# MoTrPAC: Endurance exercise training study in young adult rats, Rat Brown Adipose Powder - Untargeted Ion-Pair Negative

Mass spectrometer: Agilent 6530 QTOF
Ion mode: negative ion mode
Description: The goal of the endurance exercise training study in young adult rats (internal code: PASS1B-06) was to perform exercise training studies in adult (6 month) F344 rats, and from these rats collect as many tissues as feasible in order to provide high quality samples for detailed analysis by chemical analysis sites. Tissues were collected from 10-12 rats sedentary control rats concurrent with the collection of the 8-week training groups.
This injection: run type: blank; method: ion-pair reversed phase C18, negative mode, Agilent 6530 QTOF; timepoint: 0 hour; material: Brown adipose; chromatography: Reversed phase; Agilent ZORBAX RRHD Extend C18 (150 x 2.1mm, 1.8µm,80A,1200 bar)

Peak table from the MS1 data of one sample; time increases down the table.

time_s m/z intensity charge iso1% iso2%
859 1162.014 2.7e3 - - -
859 1165.002 2.7e3 - - -
859 1010.989 2.5e3 - - -
859 1196.011 2.5e3 1 113 -
859 1054.004 2.4e3 - - -
859 585.326 2.3e3 - - -
859 973.995 2.3e3 1 89 103
859 886.984 1.9e3 - - -
859 916.989 1.6e3 - - -
859 923.995 1.6e3 - - -
859 897.985 1.4e3 - - -
859 879.986 1.3e3 - - -
860 1094.998 3.1e3 - - -
860 1138.008 2.9e3 - - -
860 1070.007 2.9e3 - - -
860 1048.010 2.7e3 - - -
860 1082.009 2.7e3 - - -
860 1110.007 2.6e3 - - -
860 1008.000 2.6e3 - - -
860 967.998 2.5e3 - - -
860 958.001 2.5e3 - - -
860 329.194 2.5e3 - - -
860 1060.993 2.5e3 - - -
860 1024.992 2.4e3 - - -
860 1032.006 2.4e3 - - -
860 1182.017 2.4e3 - - -
860 970.993 2.0e3 - - -
860 950.986 1.9e3 - - -
860 941.995 1.8e3 - - -
860 542.295 1.6e3 - - -
860 883.999 1.6e3 - - -
860 541.375 1.4e3 - - -
860 912.985 1.4e3 - - -
860 161.907 1.4e3 - - -
860 882.989 1.4e3 - - -
860 828.753 1.4e3 - - -
860 560.259 1.3e3 - - -
860 840.994 1.2e3 - - -
861 266.201 3.9e3 - - -
861 1090.006 3.1e3 - - -
861 1186.999 2.9e3 - - -
861 1176.007 2.9e3 - - -
861 1092.007 2.9e3 - - -
861 1104.006 2.8e3 - - -
861 1106.009 2.7e3 - - -
861 1068.008 2.7e3 - - -
861 1188.017 2.6e3 - - -
861 1108.017 2.6e3 - - -
861 1118.010 2.6e3 - - -
861 998.003 2.5e3 - - -
861 951.995 2.4e3 - - -
861 1003.989 2.4e3 1 94 -
861 970.002 2.3e3 - - -
861 1144.003 2.3e3 - - -
861 965.999 2.2e3 - - -
861 915.998 2.2e3 - - -
861 962.986 2.1e3 - - -
861 919.986 2.1e3 - - -
861 922.000 1.8e3 - - -
861 907.991 1.6e3 - - -
861 876.001 1.5e3 - - -
861 928.988 1.5e3 - - -
861 1167.644 1.2e3 - - -
862 1112.011 3.1e3 - - -
862 1193.008 3.0e3 - - -
862 1168.012 2.9e3 - - -
862 1146.013 2.8e3 - - -
862 1190.012 2.8e3 - - -
862 1084.006 2.8e3 - - -
862 1076.009 2.8e3 - - -
862 990.001 2.7e3 - - -
862 1078.007 2.7e3 - - -
862 1066.004 2.7e3 - - -
862 1013.995 2.6e3 - - -
862 1004.001 2.6e3 - - -
862 1164.013 2.6e3 - - -
862 554.323 2.4e3 - - -
862 947.999 2.1e3 - - -
862 574.285 2.0e3 - - -
862 934.005 1.9e3 - - -
862 939.999 1.9e3 - - -
862 931.985 1.8e3 - - -
862 925.995 1.7e3 - - -
862 546.254 1.6e3 - - -
863 1072.004 3.6e3 - - -
863 1086.006 3.1e3 - - -
863 1130.009 2.9e3 - - -
863 1128.007 2.9e3 - - -
863 1136.018 2.8e3 - - -
863 1046.003 2.8e3 - - -
863 1158.996 2.8e3 1 96 -
863 1148.012 2.8e3 - - -
863 1158.017 2.7e3 - - -
863 1050.006 2.6e3 - - -
863 977.993 2.4e3 - - -
863 558.294 2.4e3 - - -
863 498.282 2.2e3 - - -
863 943.996 2.0e3 - - -
863 811.978 1.7e3 - - -
863 899.995 1.7e3 - - -
863 435.085 1.6e3 - - -
863 399.309 1.6e3 - - -
863 873.986 1.4e3 1 70 -
863 887.990 1.3e3 - - -
863 861.995 1.3e3 - - -
863 812.221 1.3e3 - - -
864 1080.006 3.2e3 - - -
864 1152.010 3.0e3 - - -
864 1134.008 2.9e3 - - -
864 1052.004 2.8e3 - - -
864 1170.009 2.7e3 1 99 101
864 1060.001 2.6e3 - - -
864 1047.999 2.6e3 - - -
864 1096.008 2.5e3 1 108 -
864 1026.003 2.3e3 - - -
864 991.993 2.2e3 - - -
864 987.998 2.1e3 - - -
864 520.060 2.1e3 - - -
864 927.995 1.9e3 - - -
864 774.985 1.8e3 - - -
864 605.034 1.8e3 - - -
864 942.002 1.7e3 - - -
864 930.002 1.6e3 - - -
864 899.983 1.5e3 - - -
864 894.979 1.4e3 - - -
865 1062.003 3.0e3 - - -
865 1174.008 2.9e3 - - -
865 1170.025 2.9e3 - - -
865 1166.010 2.8e3 - - -
865 1036.006 2.5e3 - - -
865 1001.999 2.4e3 - - -
865 1028.004 2.4e3 - - -
865 994.000 2.3e3 - - -
865 960.007 2.3e3 - - -
865 468.266 2.1e3 - - -
865 998.988 1.9e3 - - -
865 918.983 1.7e3 - - -
865 545.265 1.6e3 - - -
865 924.999 1.4e3 - - -
865 878.000 1.2e3 - - -
866 309.141 3.9e3 1 28 -
866 1016.000 3.2e3 - - -
866 1100.010 2.5e3 - - -
866 999.999 2.4e3 - - -
866 632.253 1.9e3 - - -
866 929.989 1.7e3 - - -
866 352.230 1.7e3 - - -
866 889.994 1.5e3 - - -
867 379.142 3.3e3 - - -
867 1150.013 3.0e3 - - -
867 1116.005 3.0e3 - - -
867 1023.999 2.8e3 - - -
867 1074.014 2.8e3 - - -
867 1010.004 2.8e3 - - -
867 1011.997 2.8e3 - - -
867 1154.012 2.7e3 - - -
867 1044.002 2.7e3 - - -
867 1118.022 2.6e3 - - -
867 1042.006 2.5e3 - - -
867 1062.973 2.2e3 - - -
867 1188.159 2.1e3 - - -
867 964.001 2.0e3 1 78 -
867 648.313 1.9e3 - - -
867 583.313 1.5e3 - - -
867 1132.098 1.5e3 - - -
867 900.986 1.3e3 - - -
868 595.291 3.5e3 1 44 -
868 365.220 3.0e3 - - -
868 1198.010 2.9e3 - - -
868 1186.012 2.8e3 - - -
868 1184.015 2.7e3 - - -
868 1118.004 2.6e3 - - -
868 1156.015 2.6e3 1 72 103
868 1058.009 2.5e3 - - -
868 618.275 2.4e3 - - -
868 390.296 2.2e3 - - -
868 975.991 2.2e3 - - -
868 963.990 2.1e3 - - -
868 972.003 2.1e3 - - -
868 933.995 2.1e3 - - -
868 100.930 2.1e3 - - -
868 1103.187 1.9e3 - - -
868 931.999 1.9e3 - - -
868 1129.115 1.8e3 - - -
868 944.992 1.7e3 - - -
868 961.000 1.6e3 - - -
868 914.002 1.5e3 - - -
868 1018.211 1.4e3 - - -
869 544.258 3.2e3 - - -
869 807.991 3.2e3 1 69 -
869 1122.009 3.0e3 - - -
869 1064.004 2.7e3 - - -
869 913.989 2.4e3 - - -
869 961.990 2.1e3 - - -
869 937.996 2.0e3 - - -
869 919.994 1.9e3 - - -
869 551.300 1.8e3 - - -
869 225.918 1.5e3 - - -
869 898.990 1.3e3 - - -
870 966.007 2.2e3 - - -
870 1147.007 1.9e3 - - -
870 917.989 1.9e3 - - -
870 894.990 1.5e3 - - -
870 255.224 1.3e3 - - -
871 794.930 3.6e3 - - -
871 1034.001 2.8e3 - - -
871 1148.006 2.5e3 - - -
871 1082.001 2.4e3 - - -
871 949.991 2.1e3 - - -
871 959.994 2.1e3 - - -
871 935.997 1.8e3 - - -
871 1013.002 1.6e3 - - -
872 1142.007 2.8e3 - - -
872 1056.009 2.4e3 - - -
872 1003.992 2.4e3 - - -
872 1172.997 2.0e3 - - -
872 901.996 1.8e3 1 63 -
872 528.457 1.5e3 - - -
872 556.274 1.5e3 - - -
872 870.002 1.2e3 - - -
873 981.992 2.4e3 - - -
873 586.310 1.9e3 - - -
873 352.236 1.7e3 - - -
873 1033.003 1.5e3 - - -
874 953.009 3.8e3 - - -
874 1140.008 3.0e3 - - -
874 1151.996 2.6e3 - - -
874 1074.987 1.6e3 - - -
874 497.298 1.6e3 - - -
874 911.979 1.5e3 - - -
874 1020.983 1.5e3 - - -
874 1039.195 1.5e3 - - -
874 1124.170 1.3e3 - - -
874 1044.299 1.3e3 - - -
875 283.230 3.5e3 - - -
875 1045.995 2.0e3 - - -
875 493.321 1.8e3 - - -
875 283.252 1.7e3 - - -
875 395.136 1.7e3 - - -
875 143.986 1.7e3 - - -
876 489.348 3.8e3 1 38 -
876 1178.005 2.2e3 - - -
876 929.987 1.6e3 - - -
876 917.978 1.2e3 - - -
876 98.954 1.2e3 - - -
876 811.571 1.2e3 - - -
877 991.975 3.0e3 - - -
877 1136.006 2.2e3 - - -
877 554.283 1.8e3 - - -
877 907.988 1.7e3 - - -
877 141.011 1.7e3 - - -
877 822.588 1.7e3 - - -
877 667.603 1.4e3 - - -
877 491.309 1.2e3 - - -
878 319.218 3.5e3 - - -
878 279.154 2.2e3 - - -
878 402.284 2.0e3 - - -
878 631.291 1.9e3 - - -
878 1072.188 1.9e3 - - -
878 886.218 1.9e3 - - -
878 801.238 1.7e3 - - -
878 131.939 1.5e3 - - -
878 971.191 1.2e3 - - -
878 323.158 3.8e3 - - -
878 570.314 2.6e3 - - -
878 732.283 2.4e3 - - -
878 823.013 2.4e3 - - -
878 374.152 2.3e3 - - -
878 568.085 2.2e3 - - -
878 565.317 1.7e3 - - -
878 985.989 1.7e3 - - -
878 1117.206 1.6e3 - - -
878 823.593 1.5e3 - - -
879 544.266 2.8e3 - - -
879 921.992 1.4e3 - - -
879 495.286 1.3e3 - - -
880 1156.039 1.9e3 - - -
880 1184.030 1.8e3 - - -
880 1056.030 1.5e3 - - -
881 1064.435 3.7e3 - - -
881 1071.191 3.6e3 - - -
881 752.478 3.2e3 - - -
881 1156.171 2.4e3 - - -
881 578.361 2.3e3 - - -
881 982.006 2.2e3 - - -
881 1098.024 1.6e3 - - -
881 1150.415 1.3e3 - - -
882 483.113 2.7e3 - - -
882 738.038 2.5e3 - - -
882 731.604 2.0e3 1 53 -
882 1050.006 1.9e3 - - -
882 826.540 1.7e3 - - -
882 1066.024 1.6e3 - - -
882 1104.021 1.5e3 - - -
882 648.317 1.5e3 - - -
882 1136.027 1.4e3 - - -
882 1060.024 1.4e3 - - -
882 566.323 1.3e3 - - -
882 573.348 1.3e3 - - -
882 1087.010 1.2e3 - - -
883 822.036 3.8e3 1 54 -
883 382.130 2.6e3 - - -
883 497.316 2.2e3 - - -
883 1076.971 2.0e3 - - -
883 1106.014 1.9e3 - - -
883 738.056 1.8e3 - - -
883 659.336 1.8e3 - - -
883 993.001 1.7e3 - - -
883 1192.027 1.6e3 - - -
883 1022.025 1.6e3 - - -
883 1074.018 1.6e3 - - -
883 1154.038 1.5e3 - - -
883 1168.035 1.5e3 - - -
883 1194.029 1.3e3 - - -
883 1196.036 1.3e3 1 91 -
883 1070.023 1.2e3 - - -
883 299.154 1.2e3 - - -
883 988.016 1.2e3 - - -
884 491.320 1.4e3 - - -
884 1042.015 1.2e3 1 95 -
884 1000.286 1.2e3 - - -
884 970.013 1.2e3 - - -
884 1004.007 1.2e3 - - -
884 161.913 1.2e3 - - -
885 489.365 3.7e3 1 36 -
885 328.198 2.3e3 - - -
885 115.920 1.9e3 - - -
885 891.998 1.5e3 - - -
885 1082.018 1.5e3 - - -
885 1174.022 1.4e3 - - -
885 1028.029 1.3e3 - - -
886 1038.022 3.3e3 - - -
886 561.358 3.0e3 - - -
886 619.292 2.8e3 1 50 -
886 894.948 2.6e3 - - -
886 807.019 1.9e3 - - -
886 868.564 1.5e3 - - -
886 1117.245 1.4e3 - - -
886 1088.030 1.4e3 - - -
886 125.983 1.2e3 - - -
886 1135.036 1.2e3 - - -
886 896.981 1.2e3 - - -
887 554.301 2.1e3 - - -
887 570.333 2.0e3 - - -
887 722.042 1.8e3 - - -
887 637.063 1.7e3 - - -
887 1142.028 1.4e3 - - -
890 637.361 3.0e3 - - -
890 914.275 2.9e3 1 39 -
890 744.321 2.4e3 1 64 33
890 1084.232 1.7e3 1 58 -
890 922.030 1.6e3 - - -
890 976.978 1.5e3 - - -
890 573.320 1.4e3 - - -
890 653.302 1.2e3 - - -
890 1169.207 1.2e3 - - -
890 1014.010 1.2e3 - - -
891 659.343 3.6e3 - - -
891 1184.228 2.1e3 - - -
891 999.254 2.1e3 - - -
891 675.361 2.0e3 - - -
891 1175.980 1.9e3 1 57 -
891 587.379 1.4e3 - - -
891 592.395 1.4e3 - - -
891 818.500 1.2e3 - - -
892 557.384 3.3e3 - - -
892 552.331 2.7e3 - - -
892 378.157 2.2e3 - - -
892 760.338 2.1e3 - - -
892 335.190 1.7e3 - - -
892 930.290 1.4e3 - - -
892 388.180 1.3e3 - - -
892 615.446 1.3e3 - - -
892 1146.022 1.2e3 - - -
893 829.297 2.7e3 1 52 -
893 495.301 1.8e3 - - -
893 921.232 1.4e3 - - -
893 976.308 1.4e3 - - -
895 297.244 3.1e3 - - -
895 1014.271 2.7e3 1 66 -
895 415.354 1.9e3 - - -
895 493.338 1.8e3 - - -
895 131.945 1.8e3 - - -
895 346.296 1.5e3 - - -
895 467.312 1.5e3 - - -
895 552.367 1.2e3 - - -
896 1183.224 3.8e3 - - -
896 435.211 3.1e3 - - -
896 852.586 2.9e3 1 48 -
896 367.216 2.2e3 - - -
896 944.942 2.0e3 - - -
896 1106.511 1.9e3 - - -
896 425.109 1.5e3 - - -
896 1021.532 1.3e3 1 68 -
896 836.588 1.3e3 - - -
896 876.328 1.2e3 - - -
896 609.256 1.2e3 - - -
897 626.347 3.3e3 - - -
897 714.300 2.0e3 - - -
897 1131.260 1.8e3 - - -
